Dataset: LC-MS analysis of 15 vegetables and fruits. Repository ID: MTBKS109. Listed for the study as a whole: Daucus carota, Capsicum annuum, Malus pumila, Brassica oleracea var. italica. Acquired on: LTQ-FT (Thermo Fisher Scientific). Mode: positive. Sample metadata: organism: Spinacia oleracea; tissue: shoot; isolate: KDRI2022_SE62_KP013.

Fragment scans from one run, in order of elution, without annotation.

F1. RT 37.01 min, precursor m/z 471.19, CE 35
145.12 (8), 146.86 (5), 165.04 (5), 177.01 (5), 183.07 (5), 205.01 (43), 207.46 (6), 223.11 (100), 227.34 (6), 245.40 (7), 260.60 (5), 267.24 (4), 273.12 (5), 289.05 (7), 303.17 (6), 309.14 (14), 324.31 (13), 331.10 (5), 358.33 (8), 370.09 (4), 382.79 (4), 383.92 (4), 385.25 (7), 387.12 (5), 389.30 (8), 409.05 (11), 427.18 (14), 435.20 (4), 437.00 (7), 439.24 (8), 440.38 (10), 451.38 (7), 453.25 (61), 454.02 (8), 461.01 (6), 461.93 (21)

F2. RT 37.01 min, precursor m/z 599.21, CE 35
313.21 (2), 330.95 (2), 384.22 (2), 387.15 (27), 405.15 (100), 423.18 (19), 455.06 (1), 495.09 (1), 510.19 (5), 511.31 (2), 558.33 (1), 563.27 (22), 564.49 (2), 570.10 (1), 581.04 (47), 582.40 (2), 589.94 (1)

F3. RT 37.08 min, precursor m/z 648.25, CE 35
191.02 (16), 209.23 (13), 333.27 (12), 361.04 (14), 387.79 (12), 403.36 (12), 406.07 (13), 450.68 (13), 469.03 (12), 486.13 (33), 500.40 (30), 516.23 (15), 517.23 (13), 529.31 (11), 554.16 (21), 565.70 (26), 567.33 (28), 568.07 (30), 583.57 (15), 592.24 (10), 594.11 (17), 595.33 (17), 597.33 (22), 599.42 (12), 604.53 (11), 610.22 (29), 612.29 (26), 613.31 (15), 619.33 (25), 620.91 (51), 622.93 (15), 630.12 (100), 631.43 (16), 636.13 (52), 637.04 (47), 638.43 (21)

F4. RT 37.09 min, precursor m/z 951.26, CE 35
399.31 (12), 421.17 (12), 423.40 (10), 427.40 (33), 475.17 (11), 506.02 (13), 516.20 (19), 578.18 (16), 611.25 (13), 612.04 (26), 630.98 (10), 642.28 (12), 648.06 (31), 655.44 (18), 659.98 (17), 665.42 (15), 716.22 (13), 717.10 (13), 735.41 (26), 738.63 (40), 760.27 (10), 761.24 (16), 774.25 (27), 777.55 (25), 814.36 (100), 844.95 (37), 875.18 (12), 889.51 (38), 901.43 (10), 902.06 (38), 903.50 (45), 913.99 (14), 929.46 (17), 933.38 (35), 934.51 (11), 935.90 (58)

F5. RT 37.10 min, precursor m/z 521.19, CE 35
177.06 (11), 223.12 (6), 230.35 (15), 262.48 (10), 263.22 (17), 296.39 (7), 308.54 (8), 311.81 (7), 339.15 (17), 345.11 (100), 354.31 (6), 356.11 (14), 358.21 (7), 364.74 (8), 371.12 (9), 375.16 (6), 383.47 (10), 397.82 (8), 401.84 (6), 408.49 (8), 416.20 (9), 432.38 (11), 440.32 (6), 447.97 (22), 471.57 (17), 473.12 (16), 475.15 (7), 477.12 (25), 481.86 (9), 489.24 (6), 493.13 (11), 502.99 (33), 503.65 (13), 504.55 (12), 510.11 (9), 511.90 (19)

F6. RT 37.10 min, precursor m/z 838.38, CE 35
462.42 (5), 471.24 (5), 472.32 (3), 489.21 (4), 580.20 (4), 601.28 (4), 618.25 (11), 636.75 (4), 658.31 (9), 664.14 (4), 665.36 (6), 674.45 (6), 675.43 (7), 681.40 (6), 682.25 (7), 691.40 (8), 692.40 (6), 709.32 (13), 710.35 (8), 718.44 (7), 727.49 (5), 776.41 (12), 778.38 (5), 779.39 (7), 786.39 (7), 793.37 (70), 794.32 (7), 796.39 (6), 803.34 (23), 804.34 (33), 805.52 (4), 810.38 (91), 811.55 (13), 820.31 (69), 821.30 (100), 822.30 (9)

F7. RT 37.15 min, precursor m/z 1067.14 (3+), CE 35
723.35 (6), 743.43 (13), 781.05 (13), 818.33 (18), 819.37 (8), 979.72 (7), 986.38 (10), 991.66 (6), 1017.59 (10), 1018.28 (10), 1023.85 (59), 1029.72 (100), 1052.41 (19), 1055.48 (11), 1191.71 (34), 1192.55 (6), 1317.92 (7), 1337.52 (10), 1346.11 (58), 1347.04 (16), 1380.76 (6), 1396.16 (6), 1401.46 (34), 1402.36 (22), 1410.38 (23), 1436.70 (7), 1437.68 (9), 1445.48 (31), 1446.10 (49), 1446.74 (19), 1477.86 (21), 1478.62 (14), 1487.05 (10), 1495.01 (9), 1495.81 (39), 1544.35 (6)

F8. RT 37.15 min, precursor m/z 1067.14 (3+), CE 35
743.37 (21), 780.77 (14), 818.43 (19), 980.01 (10), 985.97 (25), 991.83 (19), 1018.10 (25), 1023.58 (71), 1024.27 (59), 1029.31 (35), 1030.02 (100), 1050.16 (15), 1052.53 (13), 1055.80 (10), 1182.96 (13), 1191.77 (30), 1192.59 (16), 1230.43 (10), 1317.68 (10), 1337.80 (20), 1346.26 (79), 1347.12 (46), 1401.88 (45), 1402.72 (23), 1410.28 (18), 1410.91 (10), 1437.78 (17), 1445.82 (98), 1446.64 (39), 1447.26 (9), 1477.74 (16), 1478.78 (23), 1494.98 (21), 1495.65 (44), 1496.38 (22), 1543.81 (10)

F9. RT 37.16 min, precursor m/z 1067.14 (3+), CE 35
628.31 (7), 723.41 (6), 743.32 (14), 780.88 (11), 818.32 (20), 985.55 (12), 991.66 (9), 1011.99 (11), 1014.20 (7), 1017.67 (16), 1023.30 (24), 1023.93 (32), 1029.58 (68), 1049.91 (9), 1052.20 (9), 1055.58 (9), 1182.48 (7), 1191.72 (30), 1317.77 (9), 1337.25 (14), 1345.98 (40), 1346.64 (26), 1380.69 (6), 1387.37 (9), 1392.87 (8), 1401.37 (27), 1402.01 (9), 1410.24 (18), 1428.33 (6), 1436.89 (13), 1445.74 (100), 1477.66 (18), 1478.61 (7), 1486.67 (8), 1495.26 (36), 1543.67 (9)

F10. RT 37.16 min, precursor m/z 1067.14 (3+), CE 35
743.43 (16), 781.13 (29), 818.27 (26), 819.31 (12), 979.89 (12), 986.50 (24), 992.13 (15), 997.19 (12), 997.85 (14), 1014.56 (12), 1017.86 (23), 1023.88 (91), 1024.65 (38), 1029.65 (100), 1030.30 (83), 1052.68 (16), 1055.71 (25), 1135.29 (14), 1191.74 (34), 1192.68 (19), 1346.32 (76), 1347.03 (32), 1347.66 (20), 1396.56 (12), 1401.47 (20), 1402.24 (35), 1403.13 (14), 1410.30 (16), 1445.82 (89), 1446.67 (72), 1469.66 (15), 1477.94 (33), 1478.87 (18), 1495.37 (37), 1496.38 (36), 1544.25 (12)

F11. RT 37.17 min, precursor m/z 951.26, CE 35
310.33 (29), 333.09 (21), 337.06 (27), 379.16 (15), 520.10 (17), 525.49 (20), 543.56 (26), 616.45 (26), 627.00 (100), 631.24 (69), 636.48 (26), 641.44 (81), 642.53 (38), 725.43 (15), 771.04 (18), 772.68 (9), 776.30 (11), 788.91 (13), 823.90 (98), 835.42 (10), 874.49 (33), 906.61 (26), 914.03 (65), 915.64 (29), 918.89 (39), 932.00 (32), 933.03 (57), 934.49 (27), 937.05 (40)

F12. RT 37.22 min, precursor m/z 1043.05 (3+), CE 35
958.39 (22), 963.55 (11), 964.38 (21), 977.40 (13), 979.91 (13), 981.13 (15), 983.55 (17), 986.51 (21), 989.07 (52), 994.96 (13), 1000.37 (14), 1003.15 (24), 1006.31 (14), 1009.27 (52), 1012.72 (94), 1017.87 (24), 1018.63 (100), 1021.90 (15), 1022.88 (13), 1025.94 (26), 1027.97 (29), 1028.65 (63), 1031.25 (19), 1031.95 (38), 1285.05 (12), 1370.69 (21), 1371.36 (12), 1427.52 (22), 1428.25 (31), 1429.27 (17), 1445.34 (12), 1452.58 (14), 1471.20 (12), 1480.22 (21), 1482.71 (22), 1483.54 (22)

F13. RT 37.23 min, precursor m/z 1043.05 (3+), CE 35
963.68 (13), 967.43 (13), 969.93 (17), 982.87 (13), 983.67 (15), 987.09 (17), 989.06 (88), 993.44 (14), 994.46 (17), 995.25 (15), 1003.29 (27), 1005.88 (27), 1007.00 (18), 1009.06 (52), 1012.01 (26), 1012.65 (46), 1017.93 (28), 1018.54 (100), 1022.37 (32), 1024.72 (30), 1025.85 (28), 1027.93 (57), 1028.57 (66), 1031.72 (43), 1370.30 (27), 1370.98 (17), 1427.76 (34), 1428.75 (13), 1437.02 (12), 1445.14 (21), 1451.27 (12), 1452.21 (32), 1480.26 (14), 1480.88 (12), 1482.34 (15), 1482.98 (34)

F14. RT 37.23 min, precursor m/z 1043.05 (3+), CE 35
968.22 (12), 969.61 (11), 975.78 (12), 983.83 (18), 987.02 (22), 988.29 (16), 989.36 (55), 995.55 (18), 1003.65 (23), 1005.15 (11), 1006.64 (20), 1007.53 (11), 1008.97 (28), 1009.62 (18), 1012.58 (60), 1013.36 (26), 1017.66 (17), 1018.71 (100), 1022.79 (15), 1026.47 (11), 1027.77 (19), 1028.67 (73), 1031.68 (48), 1032.37 (12), 1361.00 (12), 1370.34 (11), 1370.99 (10), 1399.18 (12), 1427.78 (24), 1428.69 (32), 1429.48 (11), 1452.19 (18), 1480.28 (14), 1481.18 (16), 1482.87 (43), 1483.66 (24)

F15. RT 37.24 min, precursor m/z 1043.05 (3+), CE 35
952.17 (21), 963.79 (16), 967.70 (13), 983.32 (24), 986.48 (34), 988.76 (62), 995.24 (14), 999.31 (18), 1003.36 (16), 1005.45 (24), 1006.53 (30), 1008.26 (13), 1008.87 (36), 1012.26 (86), 1017.80 (52), 1018.46 (65), 1022.25 (25), 1024.14 (14), 1025.68 (14), 1027.53 (15), 1028.20 (100), 1031.16 (26), 1031.81 (16), 1369.83 (30), 1370.49 (18), 1410.73 (15), 1427.43 (27), 1428.06 (21), 1445.15 (23), 1451.51 (19), 1457.47 (14), 1474.17 (13), 1480.25 (24), 1482.39 (22), 1483.00 (17), 1487.22 (15)

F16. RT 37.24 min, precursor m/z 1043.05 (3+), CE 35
952.46 (16), 963.96 (12), 964.67 (12), 968.15 (10), 970.82 (11), 983.25 (14), 987.17 (30), 989.58 (56), 995.60 (26), 996.50 (13), 1005.58 (16), 1007.26 (13), 1008.92 (11), 1009.67 (51), 1012.75 (80), 1013.52 (34), 1014.56 (13), 1018.69 (100), 1019.58 (19), 1022.97 (19), 1025.96 (12), 1028.26 (36), 1028.97 (78), 1031.84 (61), 1032.58 (24), 1370.33 (18), 1371.27 (14), 1372.17 (11), 1428.29 (37), 1429.14 (26), 1445.11 (12), 1446.06 (12), 1452.22 (24), 1453.16 (12), 1483.09 (26), 1483.86 (14)

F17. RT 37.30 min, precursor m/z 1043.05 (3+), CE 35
946.71 (14), 952.33 (15), 958.77 (14), 964.08 (23), 977.55 (21), 980.62 (20), 982.50 (14), 983.10 (23), 986.59 (31), 987.35 (15), 988.78 (51), 989.56 (35), 995.19 (15), 997.53 (15), 1003.29 (32), 1008.86 (36), 1009.63 (38), 1011.78 (19), 1012.55 (41), 1013.17 (14), 1016.95 (14), 1017.87 (34), 1018.74 (82), 1019.68 (13), 1022.30 (35), 1024.30 (17), 1028.65 (100), 1031.67 (43), 1370.13 (24), 1427.84 (30), 1428.94 (21), 1446.22 (13), 1452.03 (17), 1480.68 (15), 1482.71 (24), 1483.64 (41)

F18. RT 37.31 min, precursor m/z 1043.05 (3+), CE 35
964.33 (11), 969.95 (15), 975.07 (14), 986.77 (23), 988.80 (28), 995.47 (16), 1005.54 (9), 1006.39 (10), 1007.04 (10), 1008.38 (12), 1009.16 (28), 1012.04 (32), 1012.82 (24), 1014.44 (10), 1018.29 (100), 1019.44 (12), 1021.88 (12), 1022.61 (13), 1024.19 (12), 1025.58 (12), 1027.87 (36), 1028.50 (43), 1031.52 (53), 1370.08 (12), 1390.24 (12), 1398.62 (11), 1410.59 (10), 1427.26 (17), 1428.18 (22), 1445.20 (15), 1451.42 (9), 1452.16 (11), 1474.68 (15), 1480.51 (10), 1482.83 (30), 1492.56 (11)

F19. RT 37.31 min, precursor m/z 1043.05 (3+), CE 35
952.32 (20), 958.51 (18), 964.88 (23), 983.39 (29), 986.72 (32), 987.67 (22), 989.24 (83), 995.57 (40), 999.68 (19), 1000.76 (18), 1003.18 (31), 1004.05 (18), 1006.63 (37), 1007.53 (17), 1009.37 (59), 1010.23 (17), 1012.46 (74), 1013.26 (63), 1014.52 (23), 1015.27 (16), 1018.45 (100), 1019.18 (70), 1022.54 (21), 1028.19 (72), 1028.96 (86), 1031.69 (58), 1032.50 (23), 1370.75 (28), 1371.87 (19), 1399.34 (16), 1428.07 (31), 1428.77 (19), 1445.56 (28), 1452.01 (18), 1483.23 (43), 1484.13 (22)

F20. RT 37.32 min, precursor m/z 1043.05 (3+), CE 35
952.24 (10), 957.44 (11), 969.64 (16), 983.06 (25), 987.06 (17), 988.90 (62), 993.90 (11), 995.10 (32), 997.18 (18), 999.65 (13), 1000.94 (9), 1002.99 (19), 1006.30 (12), 1008.68 (41), 1009.49 (17), 1012.25 (59), 1018.16 (100), 1019.31 (22), 1021.95 (14), 1024.13 (11), 1025.66 (11), 1028.13 (97), 1031.30 (48), 1326.76 (10), 1370.30 (33), 1390.14 (12), 1418.95 (13), 1427.80 (33), 1444.89 (20), 1451.65 (22), 1454.27 (10), 1473.99 (18), 1479.95 (11), 1480.62 (11), 1482.62 (47), 1491.79 (11)

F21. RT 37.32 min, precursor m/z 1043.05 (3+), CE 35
958.31 (18), 964.00 (17), 965.09 (19), 980.40 (23), 983.12 (12), 983.89 (25), 987.17 (17), 989.18 (31), 989.99 (27), 991.12 (10), 995.55 (18), 996.69 (18), 1000.48 (13), 1002.92 (15), 1003.66 (15), 1005.99 (16), 1006.93 (20), 1009.21 (21), 1010.08 (30), 1012.84 (58), 1013.76 (18), 1018.61 (100), 1019.42 (42), 1022.89 (23), 1025.45 (15), 1028.66 (84), 1029.59 (14), 1031.94 (75), 1371.09 (22), 1371.96 (14), 1428.69 (39), 1452.68 (11), 1474.71 (17), 1480.39 (12), 1481.46 (12), 1483.60 (33)

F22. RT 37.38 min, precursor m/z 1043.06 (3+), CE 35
946.72 (11), 952.44 (11), 964.33 (19), 970.27 (16), 979.37 (10), 981.26 (11), 982.81 (15), 983.67 (16), 986.64 (19), 989.20 (46), 995.36 (27), 997.57 (13), 1000.16 (11), 1006.59 (29), 1009.22 (31), 1012.11 (40), 1012.83 (33), 1014.16 (12), 1017.95 (32), 1018.65 (83), 1022.10 (16), 1023.06 (13), 1025.66 (28), 1028.31 (100), 1029.03 (19), 1031.67 (50), 1362.10 (11), 1370.07 (16), 1371.24 (14), 1398.72 (13), 1428.27 (30), 1445.36 (12), 1452.24 (18), 1480.14 (14), 1482.78 (21), 1483.73 (23)

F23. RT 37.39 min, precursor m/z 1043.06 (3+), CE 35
957.88 (13), 964.13 (23), 974.47 (10), 977.13 (13), 981.04 (11), 982.87 (14), 983.72 (19), 986.77 (23), 988.59 (22), 989.25 (49), 995.27 (19), 999.56 (17), 1003.09 (29), 1006.53 (20), 1009.01 (49), 1012.18 (35), 1012.80 (32), 1014.28 (13), 1017.63 (17), 1018.38 (100), 1022.23 (25), 1023.22 (13), 1024.46 (16), 1025.63 (21), 1027.68 (11), 1028.29 (66), 1031.35 (38), 1370.20 (22), 1399.25 (11), 1427.43 (18), 1428.21 (17), 1451.23 (11), 1452.17 (18), 1474.08 (11), 1482.81 (33), 1492.83 (10)

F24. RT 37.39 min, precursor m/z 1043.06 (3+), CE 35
958.53 (11), 960.63 (12), 963.95 (11), 979.66 (10), 981.84 (13), 983.40 (18), 986.64 (16), 987.39 (18), 989.27 (61), 990.10 (13), 995.48 (11), 996.24 (13), 1003.64 (19), 1005.79 (10), 1006.77 (11), 1007.49 (16), 1009.40 (34), 1012.75 (66), 1018.06 (34), 1018.88 (100), 1022.62 (18), 1026.13 (15), 1028.24 (47), 1028.90 (40), 1031.67 (40), 1370.78 (15), 1371.66 (10), 1419.63 (12), 1427.92 (28), 1428.84 (15), 1429.48 (13), 1446.18 (12), 1474.60 (11), 1480.69 (15), 1483.33 (38), 1484.29 (11)

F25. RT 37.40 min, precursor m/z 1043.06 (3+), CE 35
952.08 (10), 957.73 (12), 963.92 (12), 970.29 (11), 977.02 (13), 979.60 (13), 982.93 (21), 986.41 (25), 987.35 (13), 988.86 (60), 995.24 (17), 999.60 (13), 1003.09 (21), 1005.42 (12), 1006.28 (17), 1008.80 (40), 1012.36 (61), 1014.11 (12), 1018.11 (100), 1019.18 (12), 1022.38 (18), 1023.76 (10), 1024.57 (10), 1025.78 (14), 1027.51 (19), 1028.17 (74), 1031.34 (35), 1369.78 (16), 1427.37 (18), 1427.99 (16), 1445.25 (22), 1451.35 (14), 1452.03 (13), 1473.95 (13), 1480.28 (20), 1482.74 (39)

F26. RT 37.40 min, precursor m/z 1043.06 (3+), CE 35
961.32 (10), 977.49 (10), 983.61 (21), 986.67 (14), 987.75 (18), 988.98 (24), 989.69 (37), 994.95 (12), 995.75 (11), 1003.56 (16), 1007.00 (18), 1008.90 (10), 1009.68 (25), 1012.17 (16), 1012.79 (35), 1013.49 (15), 1018.01 (16), 1018.69 (100), 1019.52 (27), 1022.82 (17), 1024.92 (11), 1026.13 (12), 1028.45 (62), 1029.14 (44), 1031.83 (43), 1032.79 (11), 1362.58 (13), 1370.69 (26), 1371.61 (10), 1399.11 (12), 1427.73 (14), 1428.46 (13), 1429.14 (22), 1481.26 (10), 1483.21 (16), 1484.21 (21)

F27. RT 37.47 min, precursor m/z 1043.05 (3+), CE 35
953.22 (15), 970.44 (16), 981.60 (15), 983.78 (26), 987.22 (28), 989.66 (84), 994.53 (13), 995.86 (25), 1003.91 (25), 1006.85 (30), 1007.70 (13), 1009.11 (16), 1009.84 (46), 1012.47 (28), 1013.26 (80), 1014.95 (23), 1018.55 (70), 1019.17 (81), 1019.99 (35), 1022.75 (20), 1024.69 (14), 1026.00 (21), 1028.30 (18), 1028.95 (100), 1029.61 (34), 1031.89 (48), 1032.50 (42), 1370.88 (21), 1428.73 (46), 1429.49 (16), 1430.22 (14), 1446.19 (20), 1452.86 (27), 1481.61 (19), 1483.72 (34), 1484.61 (27)

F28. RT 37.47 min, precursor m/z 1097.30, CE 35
414.23 (2), 543.71 (7), 573.05 (4), 695.44 (4), 703.52 (3), 710.00 (2), 839.72 (6), 873.86 (2), 900.70 (2), 935.27 (4), 943.53 (2), 955.14 (3), 971.41 (8), 972.66 (7), 986.53 (11), 1000.91 (3), 1030.11 (100), 1034.75 (1), 1040.30 (7), 1065.59 (5), 1074.59 (13), 1075.86 (11), 1079.32 (19), 1082.40 (9)

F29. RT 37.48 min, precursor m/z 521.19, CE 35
176.98 (28), 221.20 (23), 254.52 (10), 277.08 (15), 294.89 (13), 298.33 (13), 305.07 (9), 339.14 (21), 341.10 (27), 342.59 (12), 344.98 (47), 358.55 (85), 365.12 (8), 372.13 (10), 383.55 (17), 387.14 (14), 390.28 (15), 406.15 (12), 417.01 (24), 422.56 (9), 425.76 (16), 431.15 (10), 436.26 (33), 466.69 (16), 474.55 (12), 477.41 (9), 489.20 (23), 490.23 (10), 491.53 (13), 494.96 (11), 495.70 (12), 503.30 (100), 504.24 (27), 505.25 (14), 506.30 (33), 509.25 (64)

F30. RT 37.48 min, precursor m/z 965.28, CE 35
389.15 (34), 439.31 (26), 472.30 (14), 531.99 (16), 534.86 (40), 559.46 (13), 581.43 (35), 609.23 (45), 635.53 (16), 702.28 (45), 721.21 (36), 733.13 (19), 761.28 (100), 765.90 (25), 781.53 (14), 782.98 (25), 799.59 (33), 858.44 (16), 901.28 (17), 918.62 (67), 920.57 (89), 938.72 (13), 943.67 (58), 946.24 (48), 947.30 (94)
